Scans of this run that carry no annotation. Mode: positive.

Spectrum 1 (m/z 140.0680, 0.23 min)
#1 98.984:100
#2 140.068:53
#3 74.097:31

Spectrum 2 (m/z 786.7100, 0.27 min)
#1 142.948:100
#2 164.930:77
#3 532.749:15
#4 554.732:14
#5 124.937:12
#6 390.810:12
#7 430.802:7
#8 634.698:6
#9 288.860:6
#10 590.753:6

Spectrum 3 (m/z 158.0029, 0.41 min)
#1 125.003:100
#2 97.008:40
#3 106.992:38
#4 55.935:9
#5 128.951:9
#6 146.961:8
#7 84.960:7
#8 78.997:6
#9 135.945:5
#10 102.091:5
#11 112.112:5
#12 111.968:4

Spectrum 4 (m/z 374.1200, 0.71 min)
#1 316.118:100
#2 346.129:56
#3 298.107:24
#4 328.118:13
#5 334.127:9
#6 84.044:7
#7 254.116:7
#8 246.145:7
#9 212.872:6
#10 216.100:6
#11 194.183:6

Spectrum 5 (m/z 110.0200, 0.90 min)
#1 87.004:100
#2 79.018:17
#3 88.023:13
#4 96.009:12
#5 56.965:11
#6 77.999:6

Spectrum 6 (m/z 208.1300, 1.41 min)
#1 84.960:100
#2 149.060:48
#3 143.997:40
#4 208.133:27
#5 184.970:25
#6 102.970:24
#7 125.987:14
#8 120.981:11
#9 84.081:6
#10 185.988:5
#11 167.977:4
#12 107.049:4

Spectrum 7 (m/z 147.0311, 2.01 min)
#1 124.015:100
#2 88.953:38
#3 84.960:25
#4 123.964:22
#5 97.008:20
#6 72.081:16
#7 122.019:15
#8 142.026:13
#9 106.963:11
#10 130.008:10
#11 123.023:5
#12 86.097:4

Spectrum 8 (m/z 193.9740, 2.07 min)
#1 135.044:100
#2 58.066:30
#3 107.049:4

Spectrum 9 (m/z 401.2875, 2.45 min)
#1 401.283:100
#2 70.065:51
#3 84.081:35
#4 225.171:24
#5 86.097:21
#6 288.203:21
#7 183.149:19
#8 112.087:15
#9 60.056:11
#10 157.108:10
#11 384.260:10
#12 72.081:9
#13 242.197:6
#14 271.178:6
#15 129.102:5
#16 270.191:4
#17 129.139:4
#18 140.082:4
#19 88.076:4
#20 232.927:3
#21 210.160:3
#22 110.071:3
#23 84.045:3
#24 120.080:3
#25 132.101:3
#26 329.015:3
#27 303.869:3
#28 190.769:3

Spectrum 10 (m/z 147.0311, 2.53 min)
#1 124.015:100
#2 88.953:33
#3 84.960:28
#4 123.965:24
#5 122.019:21
#6 142.026:14
#7 97.008:12
#8 106.963:9
#9 123.022:5
#10 84.081:5
#11 72.081:4

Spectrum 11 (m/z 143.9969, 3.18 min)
#1 84.960:100
#2 79.018:60
#3 88.023:39
#4 122.019:25
#5 102.970:25
#6 120.981:12
#7 56.965:8
#8 70.013:7

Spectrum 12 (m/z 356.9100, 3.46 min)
#1 90.977:100
#2 220.935:57
#3 288.922:18
#4 86.097:9
#5 84.081:5

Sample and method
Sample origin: Homo sapiens
Acquired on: Q Exactive
Preparation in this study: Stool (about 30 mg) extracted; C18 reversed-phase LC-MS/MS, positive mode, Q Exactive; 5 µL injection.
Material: feces
Method: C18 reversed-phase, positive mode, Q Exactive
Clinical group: inflammatory bowel disease
Study: SEED - Hyperbaric
